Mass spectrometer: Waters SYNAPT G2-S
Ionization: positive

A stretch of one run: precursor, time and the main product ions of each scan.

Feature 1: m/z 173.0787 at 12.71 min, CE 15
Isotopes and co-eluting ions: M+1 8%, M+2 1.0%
104.0515 (231), 107.0143 (277), 117.0595 (231), 131.0724 (292), 139.1202 (308), 142.0752 (215), 144.0739 (256), 156.0776 (385), 157.0376 (246), 158.0959 (1000), 159.1051 (323), 160.1141 (446), 161.0944 (400), 173.0766 (631)

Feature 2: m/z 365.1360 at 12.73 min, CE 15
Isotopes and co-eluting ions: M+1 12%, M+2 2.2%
211.8307 (419), 224.0287 (1000), 237.1142 (395), 243.1207 (698), 253.1258 (604), 255.1174 (419), 294.1819 (512), 324.9835 (349)

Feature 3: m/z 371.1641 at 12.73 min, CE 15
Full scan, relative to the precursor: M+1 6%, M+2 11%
208.1316 (310), 217.0763 (448), 225.8913 (293), 226.1054 (466), 241.1164 (500), 263.3006 (259), 267.1311 (259), 283.2665 (466), 285.2647 (362), 305.1073 (310), 344.9627 (517), 371.1589 (1000)

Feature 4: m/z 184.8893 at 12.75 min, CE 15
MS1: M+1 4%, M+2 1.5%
110.8877 (1000), 115.8648 (355), 115.8699 (433), 121.9300 (778), 133.8674 (467), 143.0198 (400), 143.0734 (978), 144.0557 (511), 145.0039 (667), 146.1696 (376), 151.0612 (622), 155.8445 (533), 156.0819 (489), 157.0701 (600), 157.9778 (467), 161.1068 (444), 166.9918 (422), 169.1024 (422)

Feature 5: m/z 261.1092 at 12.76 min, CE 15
110.0355 (570), 119.9324 (758), 128.9143 (485), 138.1053 (849), 160.1140 (1000), 192.1755 (879), 215.1621 (606), 218.0453 (576), 220.1478 (424), 222.1125 (696), 227.0914 (576), 233.0982 (758)

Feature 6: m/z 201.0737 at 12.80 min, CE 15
118.0658 (447), 135.0661 (450), 148.0622 (445), 148.1012 (750), 159.0673 (1000), 161.0965 (400), 172.1146 (750), 179.0847 (825), 188.1122 (700), 190.1136 (475)

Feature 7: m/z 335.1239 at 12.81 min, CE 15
120.9642 (221), 160.0889 (279), 184.9579 (221), 193.1395 (618), 213.0059 (235), 221.1551 (1000), 250.1507 (294), 254.1444 (221), 261.1105 (397), 277.1725 (265), 297.1604 (221), 308.0596 (206), 314.9306 (279)

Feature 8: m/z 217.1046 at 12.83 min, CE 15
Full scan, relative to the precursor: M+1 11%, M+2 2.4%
107.0639 (940), 116.0608 (640), 119.0129 (440), 122.1302 (720), 129.1100 (640), 131.0751 (700), 135.1037 (380), 140.9068 (460), 157.9146 (420), 159.9230 (560), 161.1082 (399), 170.8083 (700), 172.8509 (840), 173.1081 (457), 186.8840 (440), 192.2378 (740), 202.1618 (480), 204.1494 (1000)

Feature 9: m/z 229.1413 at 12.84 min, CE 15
107.0415 (792), 119.0700 (417), 130.0712 (410), 132.0579 (306), 144.0800 (306), 148.0867 (806), 149.0851 (341), 169.0913 (472), 172.0831 (417), 174.1304 (403), 187.1005 (333), 187.1232 (261), 190.1322 (1000), 191.1273 (278), 213.1176 (389), 215.0968 (264), 217.1717 (278), 229.1409 (500)

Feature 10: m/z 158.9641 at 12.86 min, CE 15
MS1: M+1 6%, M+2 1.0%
120.0665 (488), 121.0987 (949), 131.0728 (1000), 143.0754 (488), 145.0777 (537)

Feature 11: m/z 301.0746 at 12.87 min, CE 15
121.0876 (301), 148.0583 (253), 148.1146 (475), 191.1157 (269), 200.1719 (285), 213.2385 (238), 230.1555 (554), 243.1661 (238), 250.1666 (301), 255.1603 (1000), 258.0632 (903)

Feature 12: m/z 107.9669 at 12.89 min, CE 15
104.1323 (1000), 105.4068 (1000)

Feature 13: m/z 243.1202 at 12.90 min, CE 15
107.8532 (357), 119.9732 (333), 122.0819 (333), 123.0887 (500), 132.0780 (428), 148.0905 (405), 151.0314 (667), 160.1164 (376), 161.1054 (452), 182.0942 (524), 186.1045 (524), 187.0934 (500), 189.1359 (405), 189.8327 (542), 208.7729 (714), 217.1387 (357), 231.1402 (1000)

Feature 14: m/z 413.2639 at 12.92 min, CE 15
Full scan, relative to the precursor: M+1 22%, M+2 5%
162.0138 (767), 175.9971 (1000), 177.0158 (1000), 184.8996 (692), 297.2836 (1000), 335.0104 (577), 367.1862 (846), 371.1673 (577), 372.1618 (615), 373.0328 (538), 373.1656 (923)

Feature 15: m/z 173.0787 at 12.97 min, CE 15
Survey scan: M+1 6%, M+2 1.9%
107.0685 (801), 108.0669 (1000), 110.9898 (326), 114.0973 (370), 115.9856 (457), 132.0785 (326), 134.0960 (609), 149.0932 (454), 149.9769 (543), 150.1402 (326), 156.9460 (326), 157.0910 (587), 158.0979 (413), 159.0674 (391), 163.0259 (348), 169.9906 (326), 171.0892 (326), 173.0799 (543)

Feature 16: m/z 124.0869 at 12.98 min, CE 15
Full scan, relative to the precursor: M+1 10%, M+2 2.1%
124.0871 (1000)

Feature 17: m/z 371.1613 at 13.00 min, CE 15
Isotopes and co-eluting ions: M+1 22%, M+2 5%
184.8883 (381), 222.8949 (667), 269.7971 (452), 285.0096 (452), 326.2254 (667), 341.0236 (786), 358.3167 (357), 371.1666 (1000)

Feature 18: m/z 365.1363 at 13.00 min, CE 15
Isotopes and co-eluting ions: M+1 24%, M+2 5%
127.1144 (826), 232.2080 (860), 312.0869 (652), 320.1145 (1000), 327.0771 (696)

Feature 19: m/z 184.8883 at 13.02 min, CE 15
103.9881 (783), 111.9998 (958), 122.1467 (319), 130.1586 (426), 132.0821 (426), 132.9985 (1000), 137.8814 (319), 142.0582 (447), 151.1697 (404), 155.1214 (617), 157.0394 (511), 161.9154 (362), 163.9306 (424), 165.9755 (340), 172.0803 (596)

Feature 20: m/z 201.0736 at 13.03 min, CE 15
105.0481 (395), 116.0520 (349), 120.0792 (558), 123.0831 (512), 134.0739 (442), 134.0950 (458), 135.0918 (442), 136.0866 (488), 143.0707 (385), 151.1079 (1000), 155.9923 (395), 159.0908 (419), 164.0844 (721), 174.1304 (395), 179.8753 (558), 184.9268 (349)

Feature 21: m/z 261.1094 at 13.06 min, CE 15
118.0688 (485), 120.0838 (455), 132.0881 (455), 133.0998 (909), 135.0937 (576), 141.0540 (727), 145.0539 (758), 170.0676 (667), 215.1549 (849), 218.1918 (727), 219.1743 (727), 221.1575 (485), 234.1873 (667), 253.7822 (606), 253.8763 (1000)

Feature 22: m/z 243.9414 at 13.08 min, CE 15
116.0628 (480), 124.0857 (800), 132.0768 (480), 141.1258 (520), 147.0785 (460), 148.8260 (500), 165.1118 (520), 175.9809 (1000), 181.7892 (500), 197.0993 (600), 197.1161 (540), 199.1806 (1000), 205.0565 (680), 209.7825 (580), 221.8845 (500), 227.1550 (880), 232.9065 (780), 241.8338 (460)

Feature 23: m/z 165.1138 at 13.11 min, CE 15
107.0580 (229), 107.0639 (239), 109.0747 (269), 123.0925 (218), 124.0878 (1000), 149.1225 (615)

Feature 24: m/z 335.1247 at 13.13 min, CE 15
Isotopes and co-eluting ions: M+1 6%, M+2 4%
172.0881 (734), 177.1427 (1000), 184.8880 (500), 213.1171 (634), 214.1174 (834), 235.0106 (601), 238.1087 (901), 295.1652 (935)

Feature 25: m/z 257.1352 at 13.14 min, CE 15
107.9672 (358), 116.0526 (283), 135.0920 (358), 140.0466 (583), 161.0887 (1000), 188.1382 (415), 216.1725 (415), 255.1304 (490), 257.1321 (321)

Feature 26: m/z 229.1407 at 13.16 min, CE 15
101.9326 (235), 105.0470 (235), 115.9757 (704), 143.0704 (367), 148.0894 (1000), 156.0852 (316), 158.0985 (235), 160.9474 (408), 169.9895 (479), 189.1110 (298), 189.1162 (322), 190.1187 (255), 190.9937 (255), 191.8648 (245), 210.2024 (255), 213.1134 (439), 215.1036 (296), 216.2322 (326)

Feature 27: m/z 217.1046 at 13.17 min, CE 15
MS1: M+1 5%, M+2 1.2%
116.0488 (382), 118.0503 (255), 147.0786 (327), 160.0844 (273), 170.0713 (563), 172.0773 (1000), 174.0900 (327), 188.1183 (436), 200.1064 (345), 217.1037 (800)

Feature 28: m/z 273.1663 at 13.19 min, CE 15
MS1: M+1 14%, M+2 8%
131.0702 (348), 142.0635 (391), 158.0711 (272), 171.0943 (217), 172.1148 (333), 180.0797 (261), 195.1023 (565), 214.1115 (275), 234.0788 (217), 237.7769 (290), 263.0174 (275), 273.1632 (1000)

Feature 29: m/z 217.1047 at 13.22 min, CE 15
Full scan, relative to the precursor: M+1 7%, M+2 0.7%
110.0107 (509), 116.0627 (764), 133.1729 (598), 136.9320 (636), 142.9204 (527), 143.0570 (563), 153.1956 (800), 161.1611 (582), 171.0067 (582), 172.8493 (709), 174.0991 (1000), 175.1268 (709), 176.0851 (878), 176.1620 (964), 181.9148 (563), 193.0828 (618), 204.8554 (800), 213.1781 (509)

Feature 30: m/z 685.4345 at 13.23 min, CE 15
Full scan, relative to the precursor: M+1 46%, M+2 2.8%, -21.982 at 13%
147.0665 (80), 207.0322 (147), 208.0363 (40), 221.0814 (78), 221.0872 (65), 267.0002 (167), 281.0499 (85), 341.0097 (59), 341.0191 (144), 342.0189 (146), 343.0150 (88), 355.0701 (69), 357.0693 (53), 402.9861 (45), 423.1200 (37), 429.0894 (53), 430.0870 (90), 685.4355 (1000)

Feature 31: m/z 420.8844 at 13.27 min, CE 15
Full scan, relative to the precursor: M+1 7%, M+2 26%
104.0076 (230), 113.0700 (287), 128.9523 (283), 148.9353 (273), 158.9599 (372), 158.9668 (1000), 171.0735 (244), 184.8862 (617), 199.0997 (459), 200.8620 (273), 242.8524 (502), 311.2625 (301), 316.2254 (244), 320.1380 (330), 322.1474 (316), 323.9071 (258), 339.1553 (459), 388.9407 (330)

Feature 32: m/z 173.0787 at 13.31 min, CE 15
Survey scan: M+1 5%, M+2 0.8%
117.0562 (593), 131.0733 (271), 132.0585 (780), 136.0994 (898), 148.0872 (1000), 149.0937 (356), 150.1000 (254), 157.0862 (267), 158.9789 (407), 159.0659 (237), 165.8656 (237), 173.0792 (338)

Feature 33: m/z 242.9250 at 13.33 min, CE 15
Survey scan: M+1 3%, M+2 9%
107.0578 (406), 124.0880 (1000), 142.0686 (236), 143.0717 (481), 146.0862 (274), 148.0840 (218), 148.0886 (292), 148.1140 (208), 160.0874 (264), 170.0990 (292), 171.1052 (245), 173.0913 (340), 185.1075 (368), 197.0824 (226), 201.0809 (670), 213.9494 (170), 229.0788 (366), 230.1377 (396)

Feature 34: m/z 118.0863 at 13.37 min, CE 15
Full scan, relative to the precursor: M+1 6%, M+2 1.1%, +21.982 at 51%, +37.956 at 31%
102.5356 (196), 118.0825 (161), 118.0879 (1000)

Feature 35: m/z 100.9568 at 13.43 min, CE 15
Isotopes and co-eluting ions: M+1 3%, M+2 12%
100.3847 (1000)

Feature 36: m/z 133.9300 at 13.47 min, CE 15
105.0450 (391), 126.9594 (1000)

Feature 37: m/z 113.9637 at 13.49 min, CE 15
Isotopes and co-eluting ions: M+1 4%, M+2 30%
103.9762 (572), 104.0884 (657), 105.0934 (486), 106.9192 (1000), 107.1204 (684), 107.9930 (429), 109.0404 (629)

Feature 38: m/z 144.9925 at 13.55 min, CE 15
104.9569 (1000), 115.9789 (278), 116.9380 (494), 120.1103 (296), 121.1395 (481), 125.9615 (479), 129.8457 (259), 130.8651 (593)

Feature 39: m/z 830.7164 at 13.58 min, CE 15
214.1175 (428), 470.7798 (976), 525.7614 (857), 535.5661 (1000), 552.6295 (452), 552.8607 (571), 563.2480 (548), 579.6116 (619), 589.1984 (643), 628.5970 (452), 638.5605 (595), 667.1620 (714), 697.6019 (405), 705.1031 (762), 705.6024 (476), 709.5814 (452), 743.2175 (571), 793.7116 (881)

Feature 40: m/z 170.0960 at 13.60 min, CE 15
116.0429 (1000), 128.0480 (617)

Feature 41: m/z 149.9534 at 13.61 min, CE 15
128.7466 (1000)

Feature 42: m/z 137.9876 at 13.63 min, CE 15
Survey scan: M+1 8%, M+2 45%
114.0822 (278), 116.0191 (278), 125.9126 (537), 131.1668 (1000), 136.1424 (278)

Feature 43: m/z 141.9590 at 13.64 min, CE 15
103.9548 (1000), 116.2231 (839)

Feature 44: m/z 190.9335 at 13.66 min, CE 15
104.9577 (431), 107.0476 (1000), 113.9614 (326), 132.9015 (846), 133.8893 (609), 140.9809 (565), 150.9350 (478), 176.0479 (652)

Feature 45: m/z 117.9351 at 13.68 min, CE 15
105.9340 (525), 110.1013 (1000), 111.8913 (417), 111.9131 (389)

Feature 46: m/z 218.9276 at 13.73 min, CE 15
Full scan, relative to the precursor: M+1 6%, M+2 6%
117.9304 (363), 118.9201 (585), 118.9245 (190), 132.9070 (400), 133.9115 (500), 134.9630 (188), 136.9328 (1000), 143.0757 (288), 153.1406 (375), 172.9055 (550), 177.1413 (225), 204.8317 (300), 205.0904 (425)

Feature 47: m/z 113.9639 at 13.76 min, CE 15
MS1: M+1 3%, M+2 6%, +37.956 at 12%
104.3624 (889), 104.7542 (1000), 105.7012 (311)

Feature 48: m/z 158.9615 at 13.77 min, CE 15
115.0526 (328), 116.0589 (1000)

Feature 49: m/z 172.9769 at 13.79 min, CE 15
135.0090 (1000)

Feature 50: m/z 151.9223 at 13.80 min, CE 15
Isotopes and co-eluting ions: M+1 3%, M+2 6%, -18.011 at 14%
110.3471 (382), 113.9652 (1000), 120.0690 (212), 120.2511 (368), 132.9681 (226)

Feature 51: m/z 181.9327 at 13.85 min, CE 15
100.9330 (731), 100.9572 (519), 113.9652 (815), 132.9052 (926), 149.0480 (593), 150.0766 (852), 169.9526 (1000)

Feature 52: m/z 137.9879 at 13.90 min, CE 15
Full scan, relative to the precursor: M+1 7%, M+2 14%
100.8912 (1000), 103.0076 (853), 110.0585 (471), 112.8711 (824), 114.9579 (441), 116.9368 (412), 135.0259 (441), 135.1803 (471)

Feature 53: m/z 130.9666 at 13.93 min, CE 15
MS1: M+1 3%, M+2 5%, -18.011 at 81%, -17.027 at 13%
113.9629 (1000)

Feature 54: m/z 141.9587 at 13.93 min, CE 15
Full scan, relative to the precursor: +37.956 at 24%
101.1835 (1000)

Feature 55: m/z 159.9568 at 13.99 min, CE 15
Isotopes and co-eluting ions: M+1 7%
160.0978 (1000)

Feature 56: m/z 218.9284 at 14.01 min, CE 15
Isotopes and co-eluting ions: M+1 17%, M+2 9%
118.8457 (209), 118.9215 (1000), 120.9524 (461), 132.9041 (209), 134.0039 (405), 136.9298 (220), 148.9091 (308), 165.8221 (626), 167.0203 (231), 175.0432 (209), 177.0555 (231), 177.9426 (231), 189.9320 (352), 193.0927 (209), 196.8089 (209), 199.1394 (385), 209.8692 (231), 212.8656 (217)

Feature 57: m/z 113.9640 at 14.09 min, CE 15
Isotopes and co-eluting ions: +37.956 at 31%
103.8159 (1000)

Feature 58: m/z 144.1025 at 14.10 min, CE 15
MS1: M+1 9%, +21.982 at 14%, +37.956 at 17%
115.0710 (500), 144.1027 (1000)

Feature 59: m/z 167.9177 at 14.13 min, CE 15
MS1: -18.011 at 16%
112.9566 (714), 113.9663 (500), 124.0544 (1000), 130.9659 (679)

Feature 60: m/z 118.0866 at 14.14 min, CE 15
105.2714 (320), 112.2059 (380), 118.0893 (1000)

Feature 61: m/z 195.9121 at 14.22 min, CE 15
114.9327 (375), 114.9392 (375), 115.9620 (475), 117.9326 (1000), 132.0428 (399), 133.1248 (500), 133.9813 (415), 144.0450 (525), 145.1022 (725), 151.1538 (875), 152.9041 (650), 153.2015 (375), 163.9545 (950), 166.2061 (425), 169.9861 (375), 174.0035 (775), 175.0861 (375), 191.0919 (825)

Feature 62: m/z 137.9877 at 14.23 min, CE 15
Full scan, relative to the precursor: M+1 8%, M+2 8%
103.5647 (1000)

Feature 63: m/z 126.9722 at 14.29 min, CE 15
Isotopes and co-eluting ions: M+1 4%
100.3082 (1000)

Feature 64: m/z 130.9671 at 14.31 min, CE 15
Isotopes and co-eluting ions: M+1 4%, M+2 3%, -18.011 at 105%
113.9619 (1000)

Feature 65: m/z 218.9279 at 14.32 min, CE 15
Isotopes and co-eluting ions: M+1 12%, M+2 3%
115.0550 (769), 116.9499 (429), 118.9203 (513), 133.9142 (359), 143.0735 (615), 151.9111 (564), 151.9194 (1000), 167.9384 (744), 176.8985 (436), 177.0492 (641), 190.9925 (436)

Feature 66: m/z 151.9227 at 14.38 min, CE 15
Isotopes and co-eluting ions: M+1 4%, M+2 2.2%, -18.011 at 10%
113.9632 (1000)

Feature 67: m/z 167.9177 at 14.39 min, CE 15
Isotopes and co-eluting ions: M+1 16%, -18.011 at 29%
139.0863 (1000), 153.0122 (903)

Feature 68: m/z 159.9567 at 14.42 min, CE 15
133.2838 (696), 141.5168 (696), 148.6319 (999), 155.5993 (1000)

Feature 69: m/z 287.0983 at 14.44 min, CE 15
150.9146 (372), 172.0762 (164), 188.8867 (142), 192.8729 (195), 195.8791 (109), 201.8855 (109), 209.8744 (1000), 210.8683 (265), 210.8762 (396), 211.8723 (175), 212.8481 (262), 227.8815 (321), 229.8705 (372), 231.8265 (344), 245.8930 (120), 247.8872 (115), 250.8977 (339), 284.2100 (175)

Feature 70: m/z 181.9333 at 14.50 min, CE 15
124.0513 (576), 140.0408 (697), 151.8682 (1000), 163.0611 (576)

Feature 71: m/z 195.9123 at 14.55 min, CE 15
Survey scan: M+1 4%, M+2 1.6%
118.9175 (373), 119.9445 (253), 120.9556 (547), 136.9319 (1000), 138.9650 (200), 140.9571 (307), 143.8443 (187), 144.1380 (187), 155.1171 (307), 157.0069 (320), 165.8024 (320), 185.0065 (250), 186.8392 (347), 192.1372 (240), 192.2311 (253), 194.1556 (187)

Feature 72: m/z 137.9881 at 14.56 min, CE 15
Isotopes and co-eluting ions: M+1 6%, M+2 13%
121.0016 (1000), 132.4380 (1000)

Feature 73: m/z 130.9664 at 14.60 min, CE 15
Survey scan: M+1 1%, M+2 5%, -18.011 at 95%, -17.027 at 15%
103.6167 (667), 107.0802 (634), 113.1685 (661), 113.3090 (500), 113.9651 (895), 126.8215 (1000)

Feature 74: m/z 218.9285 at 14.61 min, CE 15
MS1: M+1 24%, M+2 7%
111.9211 (473), 114.9370 (382), 118.9207 (273), 120.9550 (364), 130.0059 (1000), 133.9102 (509), 136.9329 (691), 140.9611 (563), 151.9260 (255), 155.1541 (255), 177.0556 (672), 192.8225 (509)
